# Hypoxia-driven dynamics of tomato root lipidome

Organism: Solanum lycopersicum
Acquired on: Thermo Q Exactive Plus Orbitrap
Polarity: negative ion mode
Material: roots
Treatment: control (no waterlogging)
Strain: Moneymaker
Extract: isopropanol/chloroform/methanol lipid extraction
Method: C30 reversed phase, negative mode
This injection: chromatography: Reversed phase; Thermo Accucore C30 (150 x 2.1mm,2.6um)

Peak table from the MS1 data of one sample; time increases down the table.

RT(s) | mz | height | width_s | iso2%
670 | 113.024 | 9.7e4 | 3 | -
672 | 112.945 | 7.8e4 | 5 | -
672 | 870.526 | 1.3e5 | 17 | -
673 | 117.918 | 3.0e5 | 11 | -
673 | 858.468 | 1.5e5 | 17 | -
673 | 115.915 | 7.5e4 | 9 | -
674 | 775.533 | 5.1e5 | 18 | 14
674 | 159.978 | 4.8e5 | 28 | -
674 | 160.973 | 4.5e5 | 15 | -
674 | 871.530 | 9.6e4 | 11 | -
674 | 158.981 | 7.7e4 | 47 | -
675 | 748.514 | 2.5e5 | 7 | 29
675 | 812.462 | 6.9e4 | 8 | 35
675 | 830.473 | 6.6e4 | 4 | -
676 | 159.038 | 7.5e4 | 6 | -
677 | 160.973 | 4.5e5 | 12 | 4
677 | 146.922 | 1.6e5 | 8 | -
678 | 131.914 | 1.7e5 | 22 | -
678 | 112.980 | 1.0e5 | 19 | -
678 | 115.879 | 7.7e4 | 6 | -
679 | 142.928 | 3.4e5 | 7 | -
680 | 113.022 | 8.4e4 | 4 | -
680 | 112.945 | 1.3e5 | 5 | -
680 | 115.915 | 7.6e4 | 11 | -
681 | 117.918 | 3.2e5 | 6 | -
681 | 100.924 | 2.5e5 | 22 | -
681 | 118.935 | 8.4e4 | 28 | -
682 | 724.493 | 3.0e5 | 8 | 9
682 | 112.987 | 1.1e5 | 14 | -
682 | 129.054 | 8.5e4 | 110 | -
682 | 115.923 | 6.8e4 | 21 | -
682 | 795.527 | 6.7e4 | 7 | -
682 | 101.923 | 8.0e4 | 11 | -
683 | 113.988 | 4.8e5 | 14 | -
683 | 817.514 | 2.7e5 | 9 | -
683 | 115.915 | 7.8e4 | 10 | -
684 | 189.920 | 6.5e5 | 12 | -
684 | 142.928 | 4.9e5 | 8 | -
684 | 133.922 | 4.4e5 | 28 | -
684 | 114.933 | 3.2e5 | 27 | -
684 | 145.930 | 2.4e5 | 12 | -
684 | 130.928 | 2.0e5 | 25 | -
684 | 113.023 | 1.8e5 | 5 | -
684 | 112.980 | 1.4e5 | 6 | -
684 | 199.850 | 1.4e5 | 8 | -
684 | 682.488 | 8.5e4 | 10 | -
684 | 190.920 | 7.7e4 | 12 | -
684 | 101.932 | 3.1e5 | 27 | -
684 | 213.910 | 1.4e5 | 8 | -
684 | 112.946 | 1.3e5 | 4 | -
684 | 257.908 | 7.6e4 | 8 | -
684 | 218.877 | 6.6e4 | 13 | -
685 | 117.927 | 6.5e5 | 27 | -
685 | 113.925 | 5.6e5 | 14 | -
685 | 226.978 | 4.6e5 | 8 | -
685 | 117.918 | 3.6e5 | 5 | -
685 | 200.858 | 3.2e5 | 7 | -
685 | 259.901 | 1.8e5 | 7 | -
685 | 160.917 | 1.7e5 | 12 | -
685 | 303.899 | 1.6e5 | 8 | -
685 | 728.478 | 9.2e4 | 9 | 22
685 | 101.940 | 8.8e4 | 12 | -
685 | 256.906 | 8.3e4 | 7 | -
685 | 201.858 | 7.7e4 | 7 | -
685 | 210.916 | 7.6e4 | 8 | -
686 | 750.508 | 2.3e5 | 6 | 13
686 | 770.498 | 2.2e5 | 10 | 15
686 | 134.921 | 1.3e5 | 27 | -
686 | 102.930 | 9.3e4 | 12 | -
686 | 160.934 | 7.8e4 | 8 | -
686 | 342.855 | 7.8e4 | 9 | -
686 | 158.990 | 7.6e4 | 7 | -
687 | 796.513 | 2.6e5 | 6 | -
687 | 114.988 | 1.2e5 | 12 | -
687 | 173.925 | 9.1e4 | 14 | -
687 | 754.540 | 7.0e4 | 7 | -
690 | 146.922 | 1.5e5 | 11 | -
694 | 145.049 | 1.3e5 | 5 | -
694 | 705.472 | 7.0e4 | 6 | -
694 | 113.023 | 8.8e4 | 4 | -
699 | 116.919 | 2.8e5 | 3 | -
700 | 789.549 | 5.4e5 | 17 | -
700 | 146.922 | 1.3e5 | 12 | -
703 | 100.932 | 5.3e5 | 3 | -
706 | 117.935 | 2.0e5 | 15 | -
706 | 889.530 | 6.9e4 | 7 | -
707 | 103.039 | 1.1e5 | 46 | -
708 | 985.611 | 3.2e5 | 7 | 18
708 | 719.487 | 2.2e5 | 18 | -
708 | 742.548 | 4.3e5 | 7 | 11
710 | 959.595 | 4.4e5 | 7 | 19
710 | 112.945 | 7.7e4 | 6 | -
710 | 720.491 | 7.9e4 | 19 | -
711 | 117.018 | 3.7e5 | 2 | -
711 | 117.935 | 2.6e5 | 7 | -
711 | 131.034 | 2.2e5 | 2 | -
711 | 145.049 | 1.8e5 | 116 | -
711 | 578.419 | 7.9e4 | 7 | -
712 | 113.023 | 1.1e5 | 5 | -
712 | 112.980 | 9.1e4 | 5 | -
713 | 146.922 | 1.4e5 | 10 | -
714 | 114.988 | 7.1e4 | 13 | -
714 | 669.451 | 5.2e5 | 15 | -
714 | 784.514 | 4.3e5 | 7 | 13
714 | 741.472 | 1.2e5 | 16 | -
714 | 112.988 | 9.9e4 | 18 | -
714 | 715.456 | 9.3e4 | 14 | -
715 | 113.024 | 9.4e4 | 8 | -
715 | 112.946 | 9.1e4 | 6 | -
715 | 112.981 | 8.4e4 | 4 | -
715 | 840.546 | 1.8e5 | 8 | -
716 | 726.551 | 1.4e5 | 7 | -
716 | 112.980 | 9.1e4 | 14 | -
716 | 112.987 | 7.0e4 | 11 | -
716 | 113.925 | 2.3e5 | 14 | -
716 | 670.454 | 2.1e5 | 14 | -
716 | 146.922 | 1.4e5 | 4 | -
716 | 814.561 | 1.3e5 | 7 | 17
717 | 758.498 | 6.6e5 | 9 | 11
717 | 886.536 | 5.1e5 | 5 | 23
718 | 859.535 | 4.1e5 | 11 | 16
718 | 767.532 | 1.9e5 | 7 | 13
718 | 112.981 | 8.8e4 | 3 | -
718 | 112.945 | 7.8e4 | 3 | -
718 | 131.914 | 7.4e4 | 16 | -
720 | 113.925 | 2.2e5 | 8 | -
720 | 142.928 | 1.7e5 | 18 | -
721 | 116.919 | 5.3e5 | 5 | -
721 | 117.935 | 2.9e5 | 14 | -
721 | 117.918 | 1.4e5 | 18 | -
722 | 134.893 | 2.5e5 | 8 | -
723 | 951.235 | 4.7e5 | 6 | 74
723 | 313.079 | 8.2e4 | 5 | 14
724 | 146.922 | 1.4e5 | 7 | -
724 | 113.023 | 9.3e4 | 4 | -
724 | 239.059 | 6.6e4 | 7 | -
728 | 113.023 | 8.5e4 | 3 | -
729 | 134.893 | 4.1e5 | 10 | -
729 | 136.890 | 1.1e5 | 14 | -
730 | 258.901 | 1.1e5 | 21 | -
730 | 146.922 | 1.2e5 | 8 | -
731 | 838.434 | 9.3e4 | 13 | -
731 | 561.523 | 8.0e4 | 7 | -
731 | 887.439 | 7.0e4 | 17 | -
733 | 117.935 | 2.6e5 | 3 | -
733 | 707.487 | 1.7e5 | 7 | -
733 | 831.530 | 1.2e5 | 6 | 17
734 | 741.518 | 3.7e5 | 16 | -
734 | 760.558 | 6.6e4 | 8 | 16
735 | 845.428 | 3.1e5 | 17 | 24
737 | 742.502 | 3.0e5 | 8 | 12
737 | 598.506 | 2.9e5 | 7 | 12
737 | 113.925 | 2.1e5 | 15 | -
737 | 117.918 | 1.4e5 | 24 | -
737 | 116.919 | 5.1e5 | 12 | -
737 | 117.935 | 3.0e5 | 4 | -
738 | 782.638 | 5.4e5 | 8 | 14
738 | 142.928 | 1.7e5 | 15 | -
739 | 112.981 | 7.4e4 | 4 | -
740 | 405.337 | 1.5e5 | 10 | -
740 | 595.422 | 1.0e5 | 8 | -
740 | 666.493 | 9.0e4 | 7 | -
740 | 112.980 | 8.7e4 | 5 | -
741 | 753.542 | 5.0e5 | 8 | -
741 | 113.988 | 2.9e5 | 8 | -
741 | 146.922 | 1.3e5 | 9 | -
742 | 664.477 | 1.9e5 | 6 | -
743 | 596.490 | 2.6e5 | 7 | -
743 | 710.467 | 2.4e5 | 6 | -
744 | 130.928 | 8.3e4 | 19 | -
744 | 117.935 | 2.7e5 | 3 | -
745 | 146.922 | 1.3e5 | 5 | -
745 | 835.559 | 9.7e4 | 11 | 18
746 | 113.023 | 1.1e5 | 3 | -
747 | 771.519 | 8.9e4 | 16 | -
749 | 756.564 | 7.1e4 | 8 | -
750 | 130.928 | 8.1e4 | 6 | -
751 | 973.611 | 2.6e5 | 7 | 20
751 | 113.988 | 3.4e5 | 6 | -
751 | 859.534 | 2.9e5 | 7 | 14
753 | 776.545 | 1.9e5 | 10 | 12
753 | 112.980 | 1.3e5 | 10 | -
755 | 113.988 | 4.4e5 | 3 | -
755 | 112.980 | 1.2e5 | 12 | -
755 | 798.529 | 9.7e4 | 8 | -
756 | 113.925 | 3.2e5 | 17 | -
756 | 130.928 | 1.3e5 | 6 | -
757 | 149.936 | 4.8e5 | 119 | -
757 | 100.925 | 1.8e5 | 11 | -
758 | 683.466 | 2.1e5 | 15 | -
758 | 117.935 | 5.0e5 | 6 | -
758 | 873.550 | 7.0e4 | 9 | 20
759 | 226.978 | 2.6e5 | 14 | -
759 | 764.524 | 1.6e5 | 11 | 13
759 | 112.980 | 1.5e5 | 8 | -
759 | 112.981 | 1.5e5 | 9 | -
759 | 160.917 | 1.3e5 | 19 | -
759 | 786.574 | 1.2e5 | 7 | 16
759 | 158.990 | 7.7e4 | 12 | -
759 | 213.910 | 7.6e4 | 15 | -
760 | 113.925 | 3.9e5 | 4 | -
760 | 189.920 | 3.6e5 | 19 | -
760 | 113.022 | 1.8e5 | 4 | -
760 | 145.930 | 1.5e5 | 20 | -
761 | 142.928 | 3.0e5 | 22 | -
761 | 739.541 | 1.6e5 | 7 | -
761 | 112.946 | 1.4e5 | 6 | -
761 | 131.914 | 1.3e5 | 19 | -
761 | 156.980 | 5.5e5 | 18 | 11
761 | 117.935 | 5.2e5 | 7 | -
761 | 772.514 | 5.1e5 | 9 | -
761 | 258.901 | 4.8e5 | 10 | -
761 | 133.922 | 3.1e5 | 19 | -
761 | 101.932 | 2.1e5 | 18 | -
761 | 200.858 | 2.1e5 | 11 | -
761 | 259.901 | 1.2e5 | 9 | -
761 | 103.039 | 1.0e5 | 29 | -
762 | 145.922 | 6.8e5 | 20 | 2
762 | 212.910 | 6.5e5 | 15 | -
762 | 117.927 | 4.6e5 | 19 | 5
762 | 117.918 | 2.3e5 | 19 | -
762 | 114.933 | 2.1e5 | 19 | -
762 | 222.878 | 1.3e5 | 55 | -
762 | 785.517 | 1.2e5 | 9 | -
762 | 118.935 | 8.0e4 | 17 | -
763 | 113.925 | 4.2e5 | 4 | -
763 | 134.893 | 2.9e5 | 4 | -
763 | 231.931 | 1.8e5 | 64 | -
763 | 130.928 | 1.3e5 | 10 | -
763 | 220.877 | 8.8e4 | 53 | -
763 | 134.921 | 8.1e4 | 18 | -
764 | 752.524 | 5.8e5 | 14 | 12
764 | 142.928 | 3.0e5 | 4 | -
764 | 793.515 | 2.5e5 | 7 | 16
764 | 160.978 | 1.1e5 | 18 | -
764 | 219.878 | 9.1e4 | 52 | -
764 | 216.879 | 8.7e4 | 48 | -
764 | 784.514 | 2.3e5 | 9 | -
764 | 113.024 | 1.3e5 | 4 | -
764 | 112.980 | 1.2e5 | 7 | -
767 | 765.549 | 7.0e4 | 14 | -
768 | 764.546 | 1.5e5 | 14 | -
772 | 145.922 | 2.0e5 | 5 | -
780 | 806.572 | 6.6e4 | 16 | -
780 | 742.540 | 6.8e4 | 5 | -
783 | 132.922 | 6.8e5 | 2 | -
783 | 823.558 | 6.1e5 | 8 | 17
783 | 113.987 | 1.6e5 | 2 | -
784 | 767.532 | 9.1e4 | 7 | 20
785 | 688.492 | 5.4e5 | 7 | -
785 | 116.919 | 3.2e5 | 6 | -
786 | 797.542 | 1.2e5 | 8 | 15
787 | 100.932 | 5.3e5 | 6 | -
787 | 145.922 | 1.9e5 | 14 | -
787 | 113.023 | 1.0e5 | 10 | -
790 | 116.919 | 2.9e5 | 6 | -
790 | 788.536 | 1.3e5 | 9 | -
791 | 146.922 | 1.5e5 | 57 | -
791 | 791.564 | 1.2e5 | 10 | -
792 | 113.023 | 1.3e5 | 5 | -
793 | 113.988 | 3.2e5 | 8 | -
793 | 790.561 | 2.2e5 | 10 | -
793 | 397.369 | 1.7e5 | 9 | -
793 | 642.520 | 1.3e5 | 15 | -
793 | 565.510 | 8.3e4 | 9 | -
795 | 100.932 | 6.9e5 | 7 | -
795 | 835.535 | 5.9e5 | 8 | 14
795 | 574.532 | 5.4e5 | 8 | -
795 | 592.529 | 1.6e5 | 8 | 10
795 | 529.531 | 1.0e5 | 8 | -
796 | 117.935 | 2.6e5 | 14 | -
796 | 717.472 | 2.5e5 | 14 | 10
796 | 600.521 | 1.0e5 | 7 | 18
796 | 112.987 | 8.6e4 | 13 | -
797 | 149.936 | 3.9e5 | 16 | -
797 | 145.922 | 3.2e5 | 27 | -
797 | 987.626 | 1.7e5 | 9 | 24
797 | 138.018 | 9.4e4 | 17 | -
797 | 114.988 | 7.3e4 | 22 | -
798 | 113.988 | 3.7e5 | 6 | -
798 | 112.945 | 1.2e5 | 5 | -
798 | 112.980 | 1.1e5 | 9 | -
798 | 226.978 | 1.0e5 | 9 | -
798 | 797.605 | 4.8e5 | 16 | 14
798 | 116.919 | 4.3e5 | 10 | -
798 | 212.910 | 2.4e5 | 18 | -
798 | 113.925 | 1.9e5 | 27 | -
798 | 113.023 | 1.4e5 | 5 | -
799 | 786.573 | 7.7e4 | 7 | -
799 | 118.923 | 7.9e4 | 23 | -
799 | 258.901 | 6.7e4 | 17 | -
800 | 113.024 | 1.1e5 | 3 | -
800 | 112.946 | 9.4e4 | 3 | -
800 | 580.495 | 1.1e5 | 7 | -
802 | 134.894 | 1.7e5 | 4 | -
802 | 113.023 | 1.2e5 | 2 | -
802 | 116.920 | 4.3e5 | 7 | -
806 | 807.530 | 1.8e5 | 6 | 12
808 | 598.505 | 1.1e5 | 7 | -
808 | 146.922 | 1.0e5 | 2 | -
808 | 130.928 | 7.2e4 | 22 | -
808 | 220.877 | 9.0e4 | 22 | -
809 | 134.893 | 2.0e5 | 14 | -
809 | 103.039 | 1.0e5 | 40 | -
809 | 116.919 | 4.3e5 | 5 | -
809 | 149.936 | 3.4e5 | 6 | -
809 | 855.595 | 7.4e4 | 13 | -
810 | 146.922 | 1.1e5 | 2 | -
811 | 854.592 | 1.5e5 | 9 | -
811 | 113.022 | 6.7e4 | 4 | -
811 | 863.438 | 9.7e4 | 18 | -
813 | 814.434 | 2.0e5 | 14 | -
815 | 715.129 | 7.4e4 | 7 | -
815 | 718.520 | 6.7e4 | 15 | -
815 | 714.575 | 1.4e5 | 16 | -
815 | 113.023 | 9.3e4 | 8 | -
816 | 165.040 | 8.1e4 | 7 | -
816 | 145.049 | 1.3e5 | 4 | -
818 | 112.945 | 8.3e4 | 6 | -
821 | 116.920 | 2.5e5 | 3 | -
821 | 749.525 | 7.8e4 | 11 | -
822 | 113.988 | 2.7e5 | 5 | -
822 | 146.923 | 1.4e5 | 23 | -
822 | 112.980 | 9.3e4 | 7 | -
822 | 747.519 | 6.0e5 | 14 | -
822 | 112.980 | 7.8e4 | 4 | -
822 | 113.024 | 7.4e4 | 3 | -
823 | 702.508 | 7.0e4 | 12 | -
824 | 112.981 | 6.6e4 | 2 | -
824 | 773.534 | 2.2e5 | 15 | -
826 | 113.023 | 1.2e5 | 2 | -
827 | 145.049 | 1.3e5 | 22 | -
827 | 828.577 | 6.7e5 | 13 | 13
827 | 861.550 | 5.0e5 | 7 | 14
827 | 112.946 | 9.9e4 | 14 | -
828 | 116.920 | 2.9e5 | 4 | -
828 | 975.626 | 2.4e5 | 8 | 22
831 | 113.988 | 3.0e5 | 6 | -
831 | 800.545 | 1.8e5 | 17 | -
831 | 113.925 | 1.8e5 | 7 | -
831 | 130.928 | 6.9e4 | 5 | -
832 | 117.935 | 3.1e5 | 7 | -
833 | 116.920 | 5.1e5 | 6 | -
833 | 113.925 | 2.3e5 | 5 | -
833 | 133.922 | 1.9e5 | 12 | -
833 | 117.918 | 1.4e5 | 13 | -
833 | 112.980 | 1.2e5 | 5 | -
833 | 987.627 | 1.1e5 | 9 | -
833 | 100.925 | 9.7e4 | 13 | -
833 | 248.960 | 9.3e4 | 12 | -
833 | 136.890 | 7.1e4 | 14 | -
834 | 117.935 | 3.2e5 | 5 | -
834 | 113.023 | 1.5e5 | 5 | -
835 | 113.988 | 3.7e5 | 5 | -
836 | 112.945 | 1.1e5 | 4 | -
836 | 804.577 | 6.7e4 | 12 | -
837 | 849.550 | 2.8e5 | 9 | 14
837 | 146.922 | 1.3e5 | 5 | -
837 | 113.988 | 3.9e5 | 3 | -
837 | 112.980 | 1.1e5 | 8 | -
840 | 146.922 | 1.3e5 | 11 | -
840 | 113.022 | 1.8e5 | 3 | -
840 | 837.574 | 1.7e5 | 7 | 16
840 | 708.546 | 1.1e5 | 8 | -
840 | 131.070 | 6.6e4 | 46 | -
841 | 117.935 | 3.8e5 | 5 | -
842 | 113.988 | 4.7e5 | 4 | -
842 | 766.540 | 4.0e5 | 7 | 12
842 | 134.921 | 6.8e4 | 19 | -
843 | 112.981 | 1.3e5 | 10 | -
843 | 786.529 | 4.7e5 | 8 | 15
843 | 685.482 | 3.7e5 | 13 | -
843 | 226.978 | 3.1e5 | 8 | -
843 | 113.925 | 3.0e5 | 12 | -
843 | 112.946 | 1.6e5 | 13 | -
843 | 103.039 | 1.1e5 | 49 | -
843 | 200.858 | 9.4e4 | 10 | -
844 | 117.935 | 4.1e5 | 9 | -
844 | 117.918 | 1.9e5 | 9 | -
844 | 731.488 | 7.1e4 | 13 | -
845 | 213.910 | 7.9e4 | 11 | -
845 | 131.034 | 7.5e4 | 77 | -
845 | 142.928 | 2.3e5 | 27 | -
845 | 113.022 | 2.1e5 | 3 | -
845 | 114.933 | 1.8e5 | 13 | -
845 | 112.980 | 1.6e5 | 11 | -
845 | 112.944 | 8.8e4 | 4 | -
845 | 258.901 | 2.3e5 | 15 | -
848 | 116.920 | 5.9e5 | 6 | -
851 | 113.023 | 1.4e5 | 3 | -
851 | 146.922 | 1.2e5 | 4 | -
852 | 117.918 | 1.3e5 | 9 | -
852 | 116.920 | 4.8e5 | 2 | -
853 | 134.893 | 2.3e5 | 5 | -
853 | 112.946 | 1.1e5 | 8 | -
856 | 877.453 | 7.2e4 | 14 | -
859 | 134.893 | 2.1e5 | 7 | -
859 | 954.659 | 1.7e5 | 12 | 25
860 | 567.382 | 2.0e5 | 10 | 33
860 | 773.534 | 1.5e5 | 8 | 17
